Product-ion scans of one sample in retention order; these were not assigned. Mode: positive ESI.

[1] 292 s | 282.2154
mz_array = { 52.938, 106.063, 109.044, 123.992, 135.079, 144.079, 149.909, 165.087, 167.088, 169.080, 170.092, 171.092, 172.106, 174.904, 179.983, 182.090, 193.090, 194.092, 196.116, 197.118, 197.146, 198.122, 199.253, 207.012, 210.126, 226.143, 239.080, 265.025 };
intensity_array = { 41, 67, 44, 46, 59, 33, 54, 54, 49, 49, 68, 20, 41, 52, 41, 68, 48, 44, 96, 100, 23, 49, 23, 47, 75, 30, 49, 37 };

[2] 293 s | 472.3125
mz_array = { 51.053, 129.067, 130.076, 131.088, 132.090, 147.114, 161.018, 161.109, 201.138, 204.087, 213.997, 215.038, 219.111, 236.077, 262.160, 268.200, 284.152, 317.966, 331.864, 380.213, 392.667, 405.297, 411.787, 429.684, 436.299, 437.299, 454.309, 456.324 };
intensity_array = { 26, 25, 26, 23, 29, 25, 28, 24, 24, 23, 21, 23, 36, 29, 34, 22, 32, 31, 24, 23, 34, 24, 22, 24, 100, 41, 93, 29 };

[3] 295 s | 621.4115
mz_array = { 119.097, 162.089, 203.066, 250.180, 263.101, 274.179, 288.916, 309.141, 317.104, 340.940, 354.254, 414.048, 447.314, 458.407, 464.007, 471.043, 493.155, 496.946, 508.738, 534.056, 538.508, 548.779, 550.832, 563.366, 572.483, 589.775, 598.620, 621.416 };
intensity_array = { 4, 3, 9, 3, 3, 4, 3, 3, 3, 3, 3, 3, 3, 2, 4, 3, 3, 3, 3, 2, 3, 4, 3, 3, 2, 3, 3, 100 };

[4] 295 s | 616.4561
mz_array = { 110.034, 117.092, 120.085, 134.093, 135.000, 145.097, 149.021, 158.964, 180.898, 236.034, 245.079, 257.108, 299.354, 306.804, 337.808, 351.857, 371.244, 373.214, 403.421, 418.128, 432.006, 440.930, 442.222, 494.872, 528.816, 532.718, 555.124, 588.833 };
intensity_array = { 100, 92, 84, 62, 82, 82, 84, 60, 56, 64, 80, 96, 80, 100, 78, 100, 84, 54, 56, 62, 90, 70, 56, 74, 58, 80, 40, 54 };

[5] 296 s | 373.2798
mz_array = { 96.046, 107.087, 109.105, 120.096, 123.079, 133.104, 143.087, 145.094, 147.118, 149.043, 150.087, 152.108, 157.100, 166.120, 175.148, 184.084, 200.788, 220.164, 230.139, 237.158, 246.183, 267.927, 276.981, 282.180, 299.206, 305.256, 317.221, 318.225 };
intensity_array = { 13, 18, 11, 11, 11, 11, 11, 12, 12, 11, 11, 11, 12, 10, 21, 11, 12, 11, 14, 11, 19, 14, 12, 16, 11, 12, 100, 34 };

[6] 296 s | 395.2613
mz_array = { 52.968, 60.034, 112.875, 123.043, 155.048, 165.069, 166.076, 170.816, 175.874, 201.042, 201.991, 202.017, 202.059, 202.965, 203.042, 204.036, 205.053, 211.101, 254.933, 261.940, 277.024, 289.045, 291.136, 305.839, 309.099, 340.319, 359.876, 365.936 };
intensity_array = { 25, 30, 21, 25, 27, 50, 89, 26, 24, 23, 38, 33, 33, 19, 100, 25, 32, 25, 23, 29, 31, 29, 21, 29, 30, 23, 23, 37 };

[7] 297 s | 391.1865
mz_array = { 73.101, 101.953, 138.101, 149.021, 165.068, 165.802, 166.077, 167.079, 201.046, 202.047, 203.046, 204.050, 218.161, 218.905, 226.039, 234.179, 244.055, 252.887, 275.952, 279.108, 283.066, 284.941, 290.230, 291.247, 292.204, 307.111, 369.026, 389.251 };
intensity_array = { 11, 11, 10, 8, 61, 8, 100, 25, 77, 11, 24, 9, 8, 9, 10, 8, 11, 11, 10, 10, 15, 8, 9, 11, 9, 8, 8, 9 };

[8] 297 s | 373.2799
mz_array = { 107.082, 110.107, 136.075, 144.077, 145.101, 147.117, 148.079, 149.138, 157.027, 160.108, 171.118, 172.083, 174.138, 177.163, 181.144, 188.142, 203.121, 215.139, 225.964, 229.153, 233.926, 246.184, 300.190, 305.253, 317.220, 317.774, 318.222, 359.310 };
intensity_array = { 16, 16, 23, 16, 16, 24, 23, 24, 18, 19, 16, 15, 16, 16, 18, 17, 15, 29, 18, 16, 15, 20, 17, 40, 100, 17, 27, 20 };

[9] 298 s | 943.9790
mz_array = { 107.966, 243.111, 307.942, 320.947, 324.968, 383.469, 390.174, 395.267, 423.657, 488.767, 498.932, 500.933, 502.920, 503.933, 504.616, 504.874, 504.917, 506.906, 651.230, 665.972, 675.648, 678.740, 679.705, 783.830, 849.972, 893.813, 922.012, 922.066 };
intensity_array = { 28, 33, 23, 22, 32, 22, 25, 27, 22, 27, 20, 22, 100, 35, 21, 23, 42, 42, 28, 22, 24, 29, 26, 27, 30, 23, 21, 35 };

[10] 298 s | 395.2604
mz_array = { 101.001, 123.079, 140.957, 145.099, 155.004, 160.925, 165.067, 166.078, 167.062, 201.090, 203.040, 204.038, 213.925, 241.889, 251.180, 253.913, 285.062, 289.051, 289.810, 294.870, 299.878, 309.071, 309.095, 318.900, 331.190, 335.201, 346.867, 367.071 };
intensity_array = { 46, 43, 36, 44, 33, 42, 35, 81, 48, 47, 100, 40, 39, 39, 30, 55, 33, 30, 50, 40, 43, 52, 41, 32, 37, 31, 37, 30 };

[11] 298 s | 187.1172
mz_array = { 88.021, 118.076, 118.971, 124.967, 147.076, 149.041, 153.052, 156.069, 169.083, 170.070, 171.100, 182.871 };
intensity_array = { 97, 100, 55, 48, 69, 66, 73, 66, 50, 98, 88, 62 };

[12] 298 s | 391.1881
mz_array = { 60.896, 107.083, 128.140, 144.077, 149.021, 159.109, 165.069, 166.075, 167.083, 181.008, 190.139, 193.071, 194.140, 197.144, 199.020, 201.046, 202.048, 202.897, 203.045, 216.119, 221.982, 234.962, 255.104, 263.168, 291.119, 309.071, 324.236, 389.271 };
intensity_array = { 17, 22, 20, 17, 20, 17, 20, 28, 12, 15, 14, 15, 14, 21, 18, 100, 17, 15, 27, 18, 17, 16, 17, 16, 13, 17, 13, 20 };

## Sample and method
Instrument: maXis
Extract: methanol
Run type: standard
Dose: 10 µM
Title: NIH Pharmacologically Active Library
